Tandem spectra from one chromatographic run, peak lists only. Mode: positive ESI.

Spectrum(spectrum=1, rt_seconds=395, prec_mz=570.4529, peaks=[(89.065, 25), (133.084, 45), (157.104, 31), (186.103, 37), (209.114, 33), (215.117, 26), (227.091, 27), (227.139, 27), (259.195, 29), (269.040, 29), (289.182, 52), (310.174, 25), (376.243, 29), (420.277, 26), (424.263, 25), (527.322, 37), (553.430, 44), (570.457, 100)])

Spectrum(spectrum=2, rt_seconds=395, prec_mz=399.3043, peaks=[(114.145, 9), (155.091, 8), (163.071, 8), (165.088, 7), (182.112, 9), (223.144, 7), (228.179, 9), (287.137, 8), (327.208, 7), (355.245, 11), (356.007, 9), (362.215, 8), (364.284, 9), (370.180, 7), (375.197, 8), (379.313, 8), (397.291, 11), (399.306, 100)])

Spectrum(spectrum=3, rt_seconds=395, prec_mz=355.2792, peaks=[(95.085, 20), (97.096, 18), (125.093, 17), (215.141, 23), (231.206, 20), (259.179, 14), (263.076, 13), (277.172, 22), (292.204, 19), (299.264, 14), (311.188, 13), (315.146, 15), (319.235, 18), (322.177, 21), (331.143, 18), (338.269, 15), (353.160, 32), (355.283, 100)])

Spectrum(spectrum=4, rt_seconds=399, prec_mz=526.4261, peaks=[(98.107, 34), (127.145, 30), (134.090, 27), (161.117, 36), (165.129, 26), (177.113, 33), (189.109, 50), (263.238, 40), (283.172, 36), (285.159, 31), (295.221, 26), (328.202, 34), (492.220, 34), (509.399, 71), (510.404, 28), (523.600, 34), (524.343, 30), (526.430, 100)])

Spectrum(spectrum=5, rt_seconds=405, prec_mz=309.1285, peaks=[(105.118, 3), (121.101, 4), (169.086, 6), (209.056, 4), (211.109, 4), (227.167, 4), (247.083, 4), (249.254, 5), (257.221, 4), (258.862, 3), (263.898, 3), (287.049, 3), (293.203, 4), (293.245, 4), (300.159, 6), (307.151, 7), (309.132, 100)])

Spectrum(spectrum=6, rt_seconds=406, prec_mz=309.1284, peaks=[(111.110, 11), (127.076, 8), (137.130, 5), (223.141, 8), (234.104, 8), (245.869, 6), (246.873, 5), (277.012, 7), (287.116, 7), (289.795, 9), (290.178, 6), (293.270, 4), (307.147, 5), (309.130, 100)])

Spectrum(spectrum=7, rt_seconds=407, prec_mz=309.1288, peaks=[(97.103, 6), (107.085, 4), (181.165, 4), (197.073, 3), (202.860, 4), (232.145, 4), (235.128, 3), (247.242, 5), (257.147, 4), (263.240, 2), (266.068, 2), (274.152, 4), (276.204, 4), (289.934, 2), (292.176, 6), (293.253, 4), (298.067, 3), (309.131, 100)])

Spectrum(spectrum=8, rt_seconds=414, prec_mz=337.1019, peaks=[(99.094, 12), (151.097, 20), (185.005, 10), (193.123, 12), (194.124, 17), (215.043, 12), (217.073, 13), (255.206, 8), (291.164, 12), (291.201, 8), (293.165, 11), (303.307, 10), (312.011, 11), (321.228, 13), (335.192, 13), (335.252, 26), (337.105, 100)])

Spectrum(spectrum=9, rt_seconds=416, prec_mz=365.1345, peaks=[(109.071, 19), (111.083, 16), (165.088, 16), (167.101, 16), (201.165, 27), (209.085, 16), (229.161, 16), (232.860, 23), (251.049, 20), (281.161, 24), (285.142, 34), (305.109, 18), (327.976, 19), (337.684, 21), (347.325, 16), (349.187, 18), (363.189, 23), (365.138, 100)])

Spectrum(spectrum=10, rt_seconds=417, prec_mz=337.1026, peaks=[(113.064, 11), (125.095, 6), (152.105, 6), (165.050, 9), (165.093, 8), (168.093, 6), (173.150, 7), (217.137, 7), (235.098, 8), (242.921, 6), (276.125, 8), (299.103, 6), (318.886, 7), (320.250, 6), (321.259, 8), (335.174, 5), (335.256, 5), (337.105, 100)])

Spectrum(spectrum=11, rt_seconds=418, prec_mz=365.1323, peaks=[(115.072, 15), (127.108, 14), (171.008, 12), (174.986, 15), (175.108, 12), (177.161, 16), (179.075, 13), (186.106, 18), (234.964, 12), (267.035, 13), (319.392, 13), (320.218, 10), (339.160, 12), (342.189, 12), (346.168, 11), (362.185, 13), (363.281, 10), (365.136, 100)])

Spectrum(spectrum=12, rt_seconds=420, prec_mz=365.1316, peaks=[(133.102, 16), (167.039, 13), (181.079, 12), (182.997, 13), (195.135, 13), (234.070, 11), (264.046, 12), (282.971, 11), (295.118, 12), (303.230, 15), (322.242, 18), (346.214, 14), (352.133, 17), (356.699, 17), (358.160, 16), (363.254, 14), (363.292, 10), (365.132, 100)])

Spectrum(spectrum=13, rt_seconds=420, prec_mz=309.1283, peaks=[(97.054, 7), (111.110, 7), (115.076, 6), (163.002, 6), (165.132, 5), (179.003, 8), (183.097, 5), (195.085, 5), (218.869, 6), (220.173, 3), (237.158, 8), (247.051, 5), (275.276, 6), (276.883, 4), (291.229, 6), (293.290, 7), (307.147, 4), (309.130, 100)])

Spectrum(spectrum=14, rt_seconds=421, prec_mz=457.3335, peaks=[(97.100, 77), (125.062, 82), (135.023, 100), (135.044, 72), (151.149, 67), (227.056, 69), (231.143, 67), (233.092, 74), (239.178, 64), (269.191, 62), (273.221, 80), (289.172, 62), (327.166, 69), (340.701, 90), (382.820, 67), (383.338, 95), (417.356, 77), (455.293, 92)])

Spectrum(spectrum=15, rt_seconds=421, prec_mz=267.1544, peaks=[(111.123, 17), (121.103, 17), (151.112, 26), (163.150, 13), (169.151, 12), (237.223, 20), (248.152, 29), (250.148, 19), (251.035, 18), (267.154, 100)])

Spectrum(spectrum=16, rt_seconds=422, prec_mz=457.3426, peaks=[(91.053, 73), (95.087, 80), (97.102, 84), (149.063, 58), (173.135, 60), (231.125, 53), (232.171, 56), (237.146, 73), (237.966, 56), (238.095, 56), (252.250, 53), (261.197, 58), (272.133, 64), (291.143, 64), (293.138, 100), (305.277, 67), (440.944, 69), (449.157, 56)])

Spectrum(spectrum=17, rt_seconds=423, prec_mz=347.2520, peaks=[(95.091, 19), (113.058, 20), (151.100, 22), (172.135, 19), (194.999, 19), (197.227, 26), (199.106, 22), (212.901, 22), (258.882, 19), (263.090, 21), (280.888, 20), (291.096, 28), (309.961, 19), (310.213, 22), (316.028, 20), (333.278, 40), (337.194, 22), (347.257, 100)])

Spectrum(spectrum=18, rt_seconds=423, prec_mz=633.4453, peaks=[(177.114, 17), (209.091, 18), (229.840, 16), (253.181, 22), (255.114, 15), (269.197, 15), (329.251, 18), (421.340, 17), (441.328, 16), (465.325, 16), (474.724, 21), (522.310, 19), (572.349, 19), (613.375, 18), (613.439, 17), (630.409, 20), (631.397, 35), (633.450, 100)])

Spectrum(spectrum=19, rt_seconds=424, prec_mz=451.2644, peaks=[(109.066, 24), (121.105, 32), (177.114, 22), (195.154, 21), (209.082, 25), (216.179, 22), (239.153, 20), (259.048, 23), (265.141, 22), (277.182, 25), (280.214, 27), (321.238, 22), (324.190, 21), (357.241, 25), (383.120, 21), (389.307, 29), (415.214, 21), (451.263, 100)])

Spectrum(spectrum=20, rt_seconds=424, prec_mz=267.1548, peaks=[(95.086, 15), (185.154, 16), (191.023, 20), (228.158, 25), (249.037, 14), (249.103, 10), (249.153, 13), (251.213, 21), (267.155, 100)])

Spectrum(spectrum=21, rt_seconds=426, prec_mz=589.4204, peaks=[(155.104, 91), (229.149, 100), (239.085, 75), (249.106, 88), (265.102, 69), (337.100, 72), (337.128, 69), (353.169, 97), (385.216, 75), (422.268, 72), (433.261, 75), (452.195, 84), (491.196, 75), (522.172, 84), (541.075, 78), (553.355, 72), (586.364, 84), (587.370, 78)])

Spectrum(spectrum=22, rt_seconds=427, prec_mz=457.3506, peaks=[(91.057, 11), (105.071, 13), (157.084, 10), (168.106, 14), (173.095, 9), (195.188, 9), (215.182, 8), (239.088, 10), (267.178, 12), (269.203, 9), (287.231, 13), (350.192, 11), (367.255, 10), (406.214, 9), (440.348, 12), (455.327, 11), (455.802, 11), (457.351, 100)])

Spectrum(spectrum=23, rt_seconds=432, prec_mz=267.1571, peaks=[(83.076, 15), (95.031, 24), (109.106, 16), (135.065, 17), (137.097, 22), (176.894, 18), (207.103, 23), (211.105, 19), (231.176, 28), (249.140, 36), (251.163, 19), (267.156, 100)])

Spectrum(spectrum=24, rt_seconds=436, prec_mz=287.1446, peaks=[(94.074, 23), (113.061, 100), (123.976, 31), (240.232, 25), (285.130, 22), (285.274, 45)])

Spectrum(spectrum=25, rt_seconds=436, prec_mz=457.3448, peaks=[(137.049, 11), (181.189, 18), (185.127, 10), (237.162, 11), (276.281, 16), (311.112, 16), (343.215, 10), (343.768, 12), (359.228, 17), (393.366, 11), (397.333, 12), (415.203, 19), (435.274, 10), (437.313, 13), (438.313, 10), (442.454, 19), (455.334, 11), (457.349, 100)])

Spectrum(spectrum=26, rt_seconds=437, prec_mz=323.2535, peaks=[(147.117, 12), (154.084, 19), (161.136, 21), (221.941, 12), (227.194, 11), (243.049, 8), (269.135, 15), (275.074, 16), (277.139, 12), (277.219, 10), (281.249, 19), (305.172, 15), (321.164, 10), (321.242, 15), (323.256, 100)])

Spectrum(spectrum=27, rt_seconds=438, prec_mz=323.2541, peaks=[(105.037, 20), (171.138, 15), (204.985, 17), (243.211, 13), (269.135, 15), (292.228, 18), (306.994, 19), (307.127, 9), (307.270, 25), (307.298, 13), (321.238, 15), (323.257, 100)])

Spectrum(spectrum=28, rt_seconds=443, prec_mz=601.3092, peaks=[(175.121, 9), (233.115, 12), (259.033, 9), (315.094, 37), (373.221, 11), (411.372, 11), (443.184, 21), (445.215, 13), (455.343, 10), (472.183, 14), (499.243, 10), (527.238, 15), (528.239, 13), (533.335, 10), (583.060, 10), (585.370, 10), (599.421, 11), (601.310, 100)])

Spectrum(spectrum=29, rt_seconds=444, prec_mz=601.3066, peaks=[(111.081, 9), (113.058, 10), (179.070, 10), (180.065, 11), (191.180, 10), (241.028, 10), (273.258, 10), (315.099, 19), (316.095, 10), (343.133, 11), (397.099, 11), (455.331, 12), (471.168, 10), (472.176, 10), (499.246, 25), (545.239, 20), (545.247, 19), (601.312, 100)])

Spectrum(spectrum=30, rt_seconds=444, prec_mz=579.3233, peaks=[(147.078, 26), (153.092, 30), (180.992, 49), (216.989, 43), (218.999, 26), (235.000, 45), (244.980, 43), (262.998, 100), (319.057, 28), (376.117, 26), (393.128, 32), (449.179, 30), (505.255, 36), (506.248, 37), (523.262, 32), (524.267, 25), (567.798, 27), (577.390, 24)])

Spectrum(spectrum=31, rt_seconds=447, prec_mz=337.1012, peaks=[(250.034, 6), (251.235, 6), (327.872, 10), (333.787, 6), (334.919, 4), (335.262, 12), (337.105, 100)])

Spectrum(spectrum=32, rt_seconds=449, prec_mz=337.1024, peaks=[(112.050, 2), (212.909, 8), (232.261, 2), (267.149, 3), (277.248, 5), (289.857, 6), (291.157, 6), (319.068, 4), (321.224, 5), (335.218, 5), (337.104, 100)])

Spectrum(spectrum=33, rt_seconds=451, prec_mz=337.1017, peaks=[(113.132, 6), (135.116, 5), (139.112, 8), (167.070, 8), (193.888, 5), (199.145, 7), (253.222, 2), (319.278, 8), (320.204, 5), (321.124, 8), (332.863, 8), (334.981, 5), (335.238, 7), (335.400, 5), (337.105, 100)])

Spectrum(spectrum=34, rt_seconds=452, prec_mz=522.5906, peaks=[(109.091, 10), (143.096, 13), (151.112, 10), (255.149, 11), (263.170, 16), (265.096, 10), (298.319, 10), (308.297, 10), (337.110, 11), (348.228, 10), (351.177, 11), (379.988, 12), (381.126, 10), (433.481, 11), (479.225, 11), (520.360, 11), (520.398, 17), (522.597, 100)])

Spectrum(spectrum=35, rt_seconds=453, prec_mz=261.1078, peaks=[(107.054, 27), (119.945, 19), (177.974, 16), (202.894, 16), (261.111, 100)])

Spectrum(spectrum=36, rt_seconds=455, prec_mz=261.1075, peaks=[(113.062, 26), (189.090, 22), (202.880, 16), (221.010, 16), (226.857, 15), (261.110, 100)])

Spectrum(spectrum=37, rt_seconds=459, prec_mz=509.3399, peaks=[(89.061, 12), (95.050, 12), (170.027, 12), (175.131, 11), (184.888, 10), (209.096, 14), (217.093, 18), (227.169, 12), (229.115, 11), (249.150, 13), (308.153, 11), (312.823, 10), (338.110, 10), (369.793, 11), (450.346, 10), (493.325, 11), (507.324, 32), (509.343, 100)])

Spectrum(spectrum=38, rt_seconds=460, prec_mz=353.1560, peaks=[(135.090, 26), (171.114, 22), (173.131, 22), (177.108, 11), (278.101, 21), (313.200, 15), (331.215, 18), (331.244, 18), (331.299, 21), (346.193, 17), (349.305, 14), (349.331, 14), (351.208, 21), (351.341, 14), (353.154, 100)])

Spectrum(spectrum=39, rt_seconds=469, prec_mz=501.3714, peaks=[(163.109, 19), (171.099, 23), (189.108, 32), (206.974, 23), (223.094, 23), (227.108, 46), (227.128, 100), (228.911, 28), (245.140, 24), (283.142, 27), (285.021, 28), (313.270, 36), (483.336, 34), (483.366, 29), (484.371, 29), (486.344, 20), (498.286, 27), (499.366, 23)])

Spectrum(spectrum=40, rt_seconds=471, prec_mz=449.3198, peaks=[(185.031, 4), (234.076, 9), (253.170, 16), (277.175, 14), (285.014, 13), (301.253, 13), (339.189, 16), (351.307, 13), (395.325, 11), (413.328, 12), (433.213, 19), (433.318, 13), (447.013, 9), (447.253, 12), (447.322, 17), (449.321, 100)])

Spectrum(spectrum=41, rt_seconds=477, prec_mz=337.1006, peaks=[(156.995, 12), (158.992, 13), (165.160, 3), (169.104, 8), (189.156, 12), (237.109, 10), (270.981, 9), (273.830, 9), (319.228, 9), (334.147, 6), (335.142, 10), (335.175, 7), (335.229, 7), (337.106, 100)])

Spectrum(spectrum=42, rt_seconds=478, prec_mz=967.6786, peaks=[(116.908, 9), (133.096, 8), (248.158, 9), (255.929, 12), (267.228, 12), (297.241, 12), (311.147, 11), (343.204, 9), (352.227, 10), (402.826, 15), (538.329, 9), (596.681, 23), (640.343, 9), (651.483, 11), (657.142, 13), (779.470, 9), (949.703, 12), (967.687, 100)])

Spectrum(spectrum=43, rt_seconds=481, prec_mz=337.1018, peaks=[(170.943, 1), (220.822, 4), (225.185, 5), (229.014, 5), (237.119, 4), (272.985, 2), (273.222, 6), (275.184, 3), (290.173, 5), (332.883, 6), (334.148, 2), (335.179, 4), (335.266, 4), (337.105, 100)])

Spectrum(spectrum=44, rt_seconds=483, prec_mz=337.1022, peaks=[(209.195, 8), (215.053, 12), (245.056, 8), (267.263, 8), (313.029, 5), (320.222, 6), (330.170, 6), (330.897, 11), (333.951, 5), (335.174, 8), (337.104, 100)])

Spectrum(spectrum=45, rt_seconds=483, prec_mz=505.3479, peaks=[(267.149, 9), (268.097, 14), (303.116, 15), (317.214, 16), (340.710, 18), (366.134, 13), (407.158, 11), (502.378, 12), (503.280, 31), (503.324, 11), (503.366, 19), (503.682, 10), (505.347, 100)])

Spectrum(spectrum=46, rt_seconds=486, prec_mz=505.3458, peaks=[(181.050, 15), (185.051, 24), (197.188, 16), (251.125, 15), (255.060, 17), (285.809, 9), (305.182, 12), (323.186, 15), (359.216, 13), (396.333, 15), (423.312, 6), (451.383, 21), (463.359, 17), (491.209, 20), (503.283, 18), (503.355, 20), (505.350, 100)])

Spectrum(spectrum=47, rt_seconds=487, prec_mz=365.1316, peaks=[(173.131, 13), (236.058, 18), (305.171, 12), (312.848, 10), (347.321, 6), (365.136, 100)])

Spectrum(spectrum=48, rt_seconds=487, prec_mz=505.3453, peaks=[(189.167, 24), (260.119, 15), (307.021, 14), (320.136, 16), (337.167, 19), (382.749, 20), (403.101, 20), (411.262, 20), (417.342, 31), (425.354, 19), (427.336, 21), (462.218, 37), (465.354, 16), (503.298, 15), (503.349, 23), (503.390, 16), (503.778, 15), (505.351, 100)])

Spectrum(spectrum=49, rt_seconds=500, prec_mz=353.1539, peaks=[(216.921, 18), (310.809, 10), (330.325, 14), (351.214, 29), (353.159, 100)])

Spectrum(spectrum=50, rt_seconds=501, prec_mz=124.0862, peaks=[(123.088, 16), (124.040, 18), (124.087, 100)])

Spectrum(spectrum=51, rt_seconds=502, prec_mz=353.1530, peaks=[(95.081, 23), (125.129, 25), (195.124, 16), (295.163, 16), (299.238, 16), (312.331, 18), (317.207, 20), (333.201, 14), (337.095, 19), (337.204, 22), (351.213, 39), (353.157, 100)])

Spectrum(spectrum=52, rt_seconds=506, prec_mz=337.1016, peaks=[(109.098, 13), (114.100, 8), (140.972, 14), (184.886, 13), (302.925, 14), (303.296, 10), (321.324, 16), (335.186, 22), (335.215, 11), (337.106, 100)])

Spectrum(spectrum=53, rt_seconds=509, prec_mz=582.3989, peaks=[(82.943, 16), (101.094, 17), (115.110, 39), (115.128, 16), (125.100, 18), (169.099, 21), (173.152, 26), (195.121, 15), (215.158, 18), (234.153, 16), (247.058, 17), (267.161, 16), (270.316, 18), (326.374, 16), (571.917, 22), (579.781, 20), (580.423, 16), (582.403, 100)])

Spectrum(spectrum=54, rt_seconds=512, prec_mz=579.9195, peaks=[(115.111, 74), (117.091, 20), (159.142, 29), (173.134, 43), (173.155, 100), (175.131, 21), (189.142, 23), (209.024, 23), (214.155, 28), (251.191, 23), (272.697, 26), (273.165, 26), (301.166, 35), (330.245, 24), (387.270, 26), (563.381, 21), (577.410, 30), (578.107, 22)])

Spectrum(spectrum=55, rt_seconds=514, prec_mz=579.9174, peaks=[(77.063, 70), (81.028, 54), (109.100, 61), (115.113, 100), (116.116, 50), (135.079, 61), (173.156, 57), (176.132, 52), (190.168, 52), (232.198, 54), (233.172, 64), (249.208, 77), (265.145, 54), (390.255, 52), (441.742, 52), (521.381, 57), (577.411, 79), (579.925, 66)])

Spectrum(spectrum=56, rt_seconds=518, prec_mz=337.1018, peaks=[(99.084, 6), (140.070, 7), (288.853, 3), (317.217, 8), (333.990, 4), (335.187, 11), (337.104, 100)])

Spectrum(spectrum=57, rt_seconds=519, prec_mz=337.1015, peaks=[(145.051, 4), (192.957, 5), (203.101, 7), (267.135, 4), (273.026, 6), (277.188, 6), (279.960, 7), (292.122, 6), (319.146, 6), (321.291, 3), (335.174, 10), (335.225, 4), (337.103, 100)])

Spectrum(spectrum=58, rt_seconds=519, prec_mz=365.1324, peaks=[(151.097, 86), (185.889, 91), (249.147, 100), (267.256, 50), (326.992, 64)])

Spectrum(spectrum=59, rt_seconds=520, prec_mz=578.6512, peaks=[(81.034, 34), (87.043, 31), (149.104, 18), (190.885, 25), (263.163, 19), (271.043, 18), (279.151, 20), (279.188, 20), (295.142, 21), (337.116, 19), (389.307, 19), (393.337, 21), (531.446, 21), (563.378, 20), (567.123, 20), (575.348, 24), (576.380, 19), (578.657, 100)])

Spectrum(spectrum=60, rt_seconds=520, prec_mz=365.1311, peaks=[(136.085, 33), (189.025, 83), (189.979, 43), (226.954, 67), (275.064, 97), (349.206, 83), (349.277, 63), (353.270, 63), (361.750, 47), (363.210, 100)])

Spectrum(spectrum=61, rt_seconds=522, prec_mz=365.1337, peaks=[(87.047, 16), (101.070, 20), (158.967, 11), (163.074, 16), (163.893, 13), (179.155, 21), (184.883, 17), (197.079, 20), (202.892, 10), (243.096, 16), (249.144, 16), (262.112, 13), (337.897, 12), (347.174, 23), (347.289, 15), (349.184, 14), (363.214, 30), (365.135, 100)])

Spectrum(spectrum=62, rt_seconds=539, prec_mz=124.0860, peaks=[(123.092, 7), (124.064, 5), (124.087, 100), (124.171, 9)])

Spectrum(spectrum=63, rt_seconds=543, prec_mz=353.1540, peaks=[(103.078, 24), (173.155, 16), (205.135, 15), (291.197, 16), (308.255, 16), (334.165, 23), (337.087, 33), (351.166, 17), (351.208, 11), (353.155, 100)])

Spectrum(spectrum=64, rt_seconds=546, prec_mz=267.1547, peaks=[(90.977, 15), (172.985, 23), (222.093, 13), (226.228, 16), (235.909, 15), (238.156, 19), (249.147, 24), (267.154, 100)])

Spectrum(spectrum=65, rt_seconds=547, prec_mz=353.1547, peaks=[(119.084, 79), (284.807, 64), (315.118, 48), (335.320, 100), (351.218, 74)])

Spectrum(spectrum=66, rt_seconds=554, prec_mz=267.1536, peaks=[(203.119, 100), (207.134, 19), (249.176, 25)])

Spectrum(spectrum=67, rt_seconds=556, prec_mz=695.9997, peaks=[(115.111, 88), (173.154, 100), (190.899, 46), (231.191, 62), (233.174, 69), (234.167, 43), (289.237, 78), (292.712, 47), (310.223, 44), (388.695, 59), (389.327, 51), (444.832, 54), (532.366, 56), (564.140, 72), (594.916, 50), (652.193, 59), (666.198, 59), (689.723, 62)])

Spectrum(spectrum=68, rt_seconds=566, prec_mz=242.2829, peaks=[(90.978, 36), (242.284, 100)])

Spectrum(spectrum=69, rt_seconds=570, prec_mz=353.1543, peaks=[(102.061, 20), (108.989, 17), (199.051, 17), (216.920, 14), (218.071, 14), (218.919, 16), (351.161, 19), (351.212, 19), (353.157, 100)])

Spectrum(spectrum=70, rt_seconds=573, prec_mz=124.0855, peaks=[(123.089, 17), (123.116, 12), (124.087, 100)])

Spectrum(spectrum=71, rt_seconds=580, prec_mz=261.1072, peaks=[(90.973, 16), (161.058, 11), (225.148, 16), (261.111, 100)])

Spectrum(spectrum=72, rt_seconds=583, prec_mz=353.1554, peaks=[(158.962, 12), (237.109, 9), (267.122, 12), (291.153, 18), (335.269, 17), (335.305, 18), (350.106, 12), (351.215, 32), (353.159, 100)])

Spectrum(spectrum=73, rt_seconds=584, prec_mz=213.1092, peaks=[(212.131, 20), (213.109, 100), (213.136, 21)])

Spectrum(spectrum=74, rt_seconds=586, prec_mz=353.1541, peaks=[(90.975, 13), (226.950, 15), (231.191, 13), (284.836, 12), (295.135, 18), (313.342, 13), (335.207, 10), (335.240, 8), (351.213, 11), (353.155, 100)])

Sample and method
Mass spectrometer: maXis
This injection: run type: blank; method: reverse phase C18, positive ESI, Maxis Impact II
Dataset: Lululemon clothes study
